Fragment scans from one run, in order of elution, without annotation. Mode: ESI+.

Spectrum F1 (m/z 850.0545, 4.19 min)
Tall: 808.0014 | Medium: 245.9558 248.9105 299.9225 322.9195 340.9477 359.9435 675.9496 675.9790 808.9927 809.0313 810.0145 850.0489 | Short: 153.1223 233.1313 235.9672 388.9795 452.9401 563.9647 564.9490 601.9953 693.9934 807.8839

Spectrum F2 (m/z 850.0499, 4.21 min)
Tall: 808.0110 850.0544 | Medium: 175.9893 320.8717 339.9324 431.9525 451.9562 471.9537 543.9692 675.9919 696.9783 803.9610 807.9306 808.9667 809.0135 | Short: 175.9370 223.0844 230.9273 233.0805 260.9592 298.8063 355.0041 386.7715 436.8590 523.8965 551.9373 557.5970 566.9395 655.9666 804.5856

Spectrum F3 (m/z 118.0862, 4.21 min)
Tall: 118.0842 | Medium: 118.0617

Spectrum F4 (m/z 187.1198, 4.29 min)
Tall: 187.1170 | Medium: 168.1065 181.9794 182.1298 | Short: 184.0334

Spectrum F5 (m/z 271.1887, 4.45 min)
Tall: 271.1852 | Medium: 211.1389 225.0495 251.0714 253.1801

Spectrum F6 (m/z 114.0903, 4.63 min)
Tall: 113.9643 | Medium: 114.0924

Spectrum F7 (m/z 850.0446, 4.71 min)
Tall: 807.9987 850.0515 | Medium: 228.9027 236.9652 245.9269 298.9364 319.9229 407.0256 424.0810 543.9730 563.9701 675.9710 807.9174 808.9839 810.0065 | Short: 177.9866 241.0700 247.9335 292.9057 302.9309 332.9768 421.9862 432.8698 432.9137 451.9480 456.7268 526.1324 544.0535 635.9586 763.9725

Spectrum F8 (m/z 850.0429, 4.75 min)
Tall: 807.9999 850.0485 | Medium: 178.1146 219.1011 236.9593 247.9328 269.1724 289.9444 294.8399 299.9090 333.0565 348.9780 361.9257 369.8897 388.9722 413.9646 451.9447 460.7811 503.9402 509.9272 531.0240 543.9186 583.9398 603.1802 635.9821 655.9926 675.9662 693.9750 725.2469 807.8762 807.9377 808.9160 809.0019 816.8475 833.0927 848.0072

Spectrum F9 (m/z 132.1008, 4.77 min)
Tall: 86.0971 132.1012

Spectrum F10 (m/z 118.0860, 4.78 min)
Tall: 118.0857 | Medium: 118.0592 | Short: 118.1382

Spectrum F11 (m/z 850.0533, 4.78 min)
Tall: 807.9986 850.0483 | Medium: 227.9100 228.9416 236.9461 249.8897 254.9689 259.9821 265.0134 296.8061 297.9277 299.9120 367.9231 432.9319 436.9444 532.1150 543.9651 550.7917 587.3029 645.9203 655.8976 655.9881 656.9680 807.8672 807.9026 808.8663 808.9531 809.0200 809.9857 | Short: 176.9778 248.9201 291.0654 329.9733 388.9849 415.0020 796.5377

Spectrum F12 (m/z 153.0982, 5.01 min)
Tall: 153.0993 | Medium: 135.0615 135.0985

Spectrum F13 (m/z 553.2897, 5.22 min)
Tall: 119.0841 139.0865 281.1425 415.2071 | Medium: 91.0522 107.0886 109.0593 121.0751 135.0778 136.0613 366.0072 376.0601 437.1857 438.1945 551.1182 551.4054 | Short: 416.2172 423.0618

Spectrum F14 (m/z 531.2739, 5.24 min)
Tall: 118.0882 119.0844 263.1298 | Medium: 78.0516 99.0487 117.0666 133.0592 135.0875 236.1061 261.1103 263.0490 263.0942 276.9935 282.1360 304.9290 305.0831 348.9290 351.1240 369.0759 397.1704 397.2017 415.1776 415.2216 437.1959 451.0707 491.1433 | Short: 277.0774

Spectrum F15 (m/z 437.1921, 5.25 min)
Tall: 437.1921 | Medium: 281.2018 327.1674 418.2097 | Short: 128.0746 303.1614 397.0405

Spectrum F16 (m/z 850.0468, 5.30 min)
Tall: 808.0090 809.0133 | Medium: 212.9129 227.8136 227.9120 230.9400 233.1107 245.9348 247.9247 256.9475 258.9225 265.9607 271.1627 299.9154 348.9801 360.9163 390.7649 410.9843 426.9481 429.8473 431.9660 437.1920 438.1912 452.9481 463.9467 523.9709 543.9670 619.4568 635.9261 675.9587 695.0175 696.0235 696.9958 797.4642 808.7023 810.0253

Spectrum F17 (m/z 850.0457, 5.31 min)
Tall: 807.9957 | Medium: 164.9366 175.9777 245.9315 246.8933 296.9012 319.9286 320.9109 362.6906 363.9204 384.9476 411.9065 415.2149 437.1130 437.2006 438.1877 500.9022 532.6378 543.9394 543.9822 563.9633 564.9298 629.6703 657.0138 665.0350 675.9802 686.0730 807.8068 807.8770 808.9244 808.9780 810.0142 847.9815 850.0407 | Short: 299.9253 306.7784

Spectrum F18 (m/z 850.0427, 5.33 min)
Tall: 807.9971 850.0511 | Medium: 221.9411 227.9319 228.9138 228.9915 236.9328 236.9563 246.9304 267.0145 299.9302 308.9654 319.9340 335.1825 388.0050 401.9492 409.8534 433.2350 451.9066 472.8470 482.9873 512.9363 543.9269 563.9605 618.8049 625.2326 635.9486 639.0169 655.9980 657.9599 675.8884 675.9821 681.1805 695.9979 808.4930 847.7800

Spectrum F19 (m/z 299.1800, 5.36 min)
Tall: 299.1837 | Medium: 97.1031 112.9730 138.0417 197.1469 216.9587 252.0458 260.1127

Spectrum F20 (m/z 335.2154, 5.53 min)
Tall: 335.2146 | Medium: 227.0533 267.1397 331.1307

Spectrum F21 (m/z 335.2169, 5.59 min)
Tall: 335.2166 | Medium: 138.9098 165.9317 207.9170 313.2154 319.2832 331.0936 331.1664

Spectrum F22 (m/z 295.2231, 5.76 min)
Tall: 295.2245 | Medium: 123.1077 133.0954 149.0897 197.1235 230.0250 254.0215 272.0087 277.1457 277.1772 289.1279 293.1985

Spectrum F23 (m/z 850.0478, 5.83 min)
Tall: 807.9941 850.0391 | Medium: 178.0843 195.0587 206.0071 212.9177 228.9068 251.0829 256.9488 260.1107 319.9243 328.9561 337.9504 351.1328 359.9476 370.9636 411.9344 412.9578 431.9322 441.9666 471.9642 472.9893 503.9300 543.9764 563.9427 583.9960 602.1263 655.9962 703.2208 716.7968 743.0516 754.0851 808.9612 808.9929 809.0438 809.9694

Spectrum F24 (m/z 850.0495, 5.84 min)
Tall: 543.9557 807.9999 850.0516 | Medium: 236.9610 237.9214 247.9245 248.9181 248.9920 311.0476 349.9508 358.9399 359.9379 383.7882 391.9084 409.9233 431.9448 444.9156 451.9367 454.9211 461.0024 471.9244 503.9911 541.9736 627.9761 635.9465 636.9651 655.9417 655.9813 675.9368 675.9921 728.3066 807.8738 808.9397 808.9954 809.9593 810.0029

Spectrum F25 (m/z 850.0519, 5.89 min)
Tall: 808.0049 | Medium: 233.1276 236.9486 266.8011 268.9742 299.9035 307.0478 328.9712 329.9291 338.9383 348.9607 360.9325 411.9309 431.9344 433.0899 444.9165 456.9315 467.9789 488.8053 489.0811 492.9523 498.9700 539.1479 539.7160 542.0853 554.0249 563.9617 564.9003 620.0369 675.9734 693.9256 734.0582 792.0070 808.9637 809.0032 809.9774

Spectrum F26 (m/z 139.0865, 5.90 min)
Tall: 139.0849 | Medium: 111.0842

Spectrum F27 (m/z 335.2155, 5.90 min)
Tall: 335.2132 | Medium: 95.0865 140.1432

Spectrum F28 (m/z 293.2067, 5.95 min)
Tall: 293.2039 | Medium: 233.1259 255.1653 | Short: 233.0686

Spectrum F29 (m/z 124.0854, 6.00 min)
Tall: 123.0587 124.0868 | Medium: 123.0375 124.0323

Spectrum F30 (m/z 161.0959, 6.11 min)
Tall: 161.0941 | Medium: 105.0704

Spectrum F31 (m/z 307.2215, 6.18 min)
Tall: 307.2194 | Medium: 282.0166 | Short: 305.2286

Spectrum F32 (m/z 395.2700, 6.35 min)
Tall: 395.2711 | Medium: 322.2356 353.0826 393.2279 | Short: 219.0980 348.1615 357.1706

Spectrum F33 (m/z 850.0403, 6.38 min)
Tall: 807.9926 | Medium: 236.9565 245.9311 271.1501 300.9154 342.9348 414.9394 431.9433 449.9528 471.9681 472.9194 523.3396 543.9669 551.2808 563.9602 583.9140 592.0453 641.5949 676.0139 676.9802 695.9040 807.8557 808.2883 808.9266 809.0128 810.0057 847.4810 | Short: 347.9140 379.0207 534.0908 655.9771 675.9276 835.2120

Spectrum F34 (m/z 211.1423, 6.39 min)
Tall: 211.1436 | Short: 98.0564

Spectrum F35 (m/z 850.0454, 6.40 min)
Tall: 808.0040 | Medium: 230.8914 244.9184 246.9282 250.8814 313.2839 319.9420 321.2938 327.1988 339.9093 385.7914 391.9930 403.2244 451.9571 457.1393 486.7898 533.0494 543.9691 544.9280 544.9688 554.0176 625.2137 634.0468 649.9740 655.9966 675.9750 749.6707 807.6747 807.9294 808.9945 810.9244 | Short: 431.9334 551.9812 604.4590 639.0870 712.9489

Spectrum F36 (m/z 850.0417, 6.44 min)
Tall: 807.9378 808.0036 850.0410 | Medium: 141.1226 217.9820 230.9085 242.2819 254.9734 256.9415 290.9413 304.9253 310.9409 320.9197 324.2421 355.0972 359.9660 384.7158 389.9633 441.9806 453.9347 459.1282 499.3676 525.2066 563.9614 603.1776 649.0696 675.9814 676.9929 684.3718 691.0394 779.1498 807.8531 808.7306 808.9935 809.2134 810.0432

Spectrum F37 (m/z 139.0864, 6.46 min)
Tall: 139.0856 | Medium: 121.0777

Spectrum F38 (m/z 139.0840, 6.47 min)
Tall: 139.0894 | Medium: 138.1346 139.1342

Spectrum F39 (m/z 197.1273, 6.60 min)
Tall: 197.1245 | Medium: 169.0845 169.1286 | Short: 146.4388

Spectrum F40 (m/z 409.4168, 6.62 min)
Tall: 409.4166 | Medium: 293.2050 323.2415 349.3066 350.9728 389.2798 391.0445 | Short: 407.2035

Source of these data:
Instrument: maXis
Study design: Staphylococcus strains isolated from healthy human skin were cultured and their extracts analysed by LC-MS/MS. The data were used to find non-ribosomal peptides (e.g. lugdunin) by matching spectra to genomes. Some extracts were cleaned with a phospholipid removal kit and others were not.
Run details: run type: blank
Study: Staphylococcus healthy skin isolates
